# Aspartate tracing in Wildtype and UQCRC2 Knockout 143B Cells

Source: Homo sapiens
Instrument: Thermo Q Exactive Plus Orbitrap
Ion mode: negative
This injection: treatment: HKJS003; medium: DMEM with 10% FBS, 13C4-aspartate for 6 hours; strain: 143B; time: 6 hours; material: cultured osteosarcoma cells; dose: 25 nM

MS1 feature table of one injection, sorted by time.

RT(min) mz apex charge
10.36 523.057 2.9e4 -
10.36 182.996 2.8e4 -
10.36 149.060 2.5e4 -
10.36 139.039 2.4e4 -
10.36 356.999 1.9e5 1
10.36 286.076 1.8e5 -
10.36 260.025 9.6e4 1
10.38 349.053 1.1e5 1
10.38 569.238 3.9e4 -
10.38 192.102 3.4e4 -
10.38 199.000 3.3e4 -
10.38 105.033 3.1e4 -
10.38 296.882 2.9e4 -
10.38 566.105 2.5e4 -
10.38 164.115 2.5e4 -
10.39 519.051 4.1e4 -
10.39 461.027 3.7e4 -
10.39 398.955 2.7e4 -
10.41 136.042 1.3e5 -
10.41 615.259 8.3e4 -
10.41 378.981 6.9e4 -
10.41 157.129 6.3e4 -
10.41 99.044 4.7e4 -
10.41 227.128 4.5e4 -
10.41 137.023 3.8e4 -
10.41 426.011 3.2e4 -
10.41 380.944 2.4e4 -
10.41 574.920 2.3e4 -
10.41 629.274 1.1e5 1
10.41 563.113 1.1e5 1
10.41 489.076 5.3e4 1
10.41 358.947 5.2e4 1
10.41 476.958 4.4e4 -
10.41 601.243 4.1e4 1
10.41 478.921 3.5e4 -
10.41 241.059 2.4e4 -
10.43 125.899 1.2e5 -
10.43 403.008 8.8e4 1
10.43 179.048 6.9e4 -
10.43 96.008 6.5e4 -
10.43 325.065 4.7e4 -
10.43 416.965 4.4e4 -
10.43 643.290 4.2e4 1
10.43 233.190 3.4e4 -
10.43 289.086 3.1e4 -
10.43 423.042 3.1e4 -
10.43 473.081 3.0e4 -
10.43 186.084 2.9e4 -
10.43 306.092 2.6e4 -
10.43 287.077 2.5e4 -
10.43 616.262 2.7e4 -
10.43 487.211 2.5e4 -
10.45 443.016 9.5e4 1
10.45 307.096 5.7e4 -
10.45 545.102 4.8e4 -
10.45 81.044 4.5e4 -
10.45 150.066 3.9e4 -
10.45 144.073 3.1e4 -
10.45 501.227 2.9e4 -
10.48 163.061 5.2e4 -
10.48 153.054 3.1e4 -
10.48 112.998 2.5e4 -
10.48 170.899 2.5e4 -
10.50 132.055 1.7e5 -
10.50 148.050 7.2e4 -
10.50 121.051 7.1e4 -
10.50 122.035 6.8e4 -
10.50 91.029 6.5e4 -
10.50 157.115 6.4e4 -
10.50 118.040 5.3e4 -
10.50 238.897 4.8e4 -
10.50 141.054 4.3e4 -
10.50 133.051 4.1e4 -
10.50 124.050 3.5e4 -
10.50 127.050 3.1e4 -
10.50 184.097 2.8e4 -
10.53 402.010 5.3e4 -
10.53 99.018 3.4e4 -
10.53 242.015 2.6e4 -
10.58 252.924 8.3e4 -
10.58 336.887 7.2e4 -
10.58 284.910 4.0e4 -
10.58 134.864 2.9e4 -
10.58 306.908 2.8e4 -
10.58 166.086 2.6e4 -
10.58 156.102 2.5e4 -
10.60 308.057 1.7e5 -
10.60 234.913 1.5e5 -
10.60 289.067 8.9e4 -
10.60 271.057 6.8e4 -
10.60 206.162 5.4e4 -
10.60 93.000 3.7e4 -
10.60 158.943 3.3e4 -
10.60 119.034 3.2e4 -
10.60 150.055 2.8e4 -
10.60 137.939 2.4e4 -
10.60 428.016 2.6e4 -
10.62 127.896 5.1e4 -
10.62 198.904 4.0e4 -
10.62 426.035 3.7e4 -
